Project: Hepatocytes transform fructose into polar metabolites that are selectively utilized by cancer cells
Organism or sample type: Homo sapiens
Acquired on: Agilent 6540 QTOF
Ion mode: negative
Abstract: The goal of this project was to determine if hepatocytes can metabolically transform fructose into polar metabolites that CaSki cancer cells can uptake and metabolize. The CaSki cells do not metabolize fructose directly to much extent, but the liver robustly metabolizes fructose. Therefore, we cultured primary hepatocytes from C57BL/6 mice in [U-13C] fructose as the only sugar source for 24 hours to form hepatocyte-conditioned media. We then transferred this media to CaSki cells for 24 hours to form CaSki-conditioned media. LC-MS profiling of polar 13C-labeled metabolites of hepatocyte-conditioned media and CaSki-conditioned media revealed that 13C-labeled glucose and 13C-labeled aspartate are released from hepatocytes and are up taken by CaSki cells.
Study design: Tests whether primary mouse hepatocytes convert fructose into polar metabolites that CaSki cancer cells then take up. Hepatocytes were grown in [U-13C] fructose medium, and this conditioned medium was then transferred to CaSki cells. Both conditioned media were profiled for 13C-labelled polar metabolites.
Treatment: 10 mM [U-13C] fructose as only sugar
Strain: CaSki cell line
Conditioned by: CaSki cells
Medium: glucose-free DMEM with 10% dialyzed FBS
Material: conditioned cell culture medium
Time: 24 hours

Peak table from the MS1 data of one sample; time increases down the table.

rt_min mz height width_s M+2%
6.02 80.977 9.8e2 7 -
6.02 277.944 8.8e2 23 -
6.02 136.036 8.7e2 12 -
6.02 178.846 8.4e2 4 -
6.02 307.112 7.6e2 7 -
6.02 175.963 7.5e2 13 -
6.02 137.943 6.7e2 14 -
6.02 468.587 6.6e2 32 -
6.02 321.989 5.8e2 9 -
6.04 269.060 1.6e3 21 -
6.04 336.904 1.1e3 22 -
6.04 330.699 9.9e2 11 -
6.04 119.950 8.9e2 17 -
6.04 233.938 8.5e2 26 -
6.04 390.888 8.5e2 10 -
6.04 418.196 7.3e2 8 -
6.04 88.041 7.0e2 4 -
6.06 211.935 1.9e3 36 -
6.06 118.953 1.7e3 19 -
6.06 434.896 1.5e3 21 -
6.06 150.888 1.4e3 20 -
6.06 278.941 1.3e3 20 -
6.06 433.900 9.2e2 26 -
6.06 480.569 8.9e2 36 -
6.06 235.939 7.5e2 9 -
6.06 60.009 5.8e2 5 -
6.07 311.915 1.8e3 20 -
6.07 191.031 1.3e3 10 -
6.07 237.122 1.2e3 6 -
6.07 247.069 1.0e3 7 -
6.07 494.972 1.0e3 56 -
6.07 338.974 9.3e2 10 -
6.07 318.724 8.5e2 8 -
6.07 955.984 6.7e2 36 -
6.07 484.562 6.7e2 26 -
6.07 440.876 6.3e2 12 -
6.09 333.920 1.4e3 33 -
6.09 230.995 1.2e3 13 -
6.09 197.968 1.0e3 9 -
6.09 334.920 1.0e3 10 -
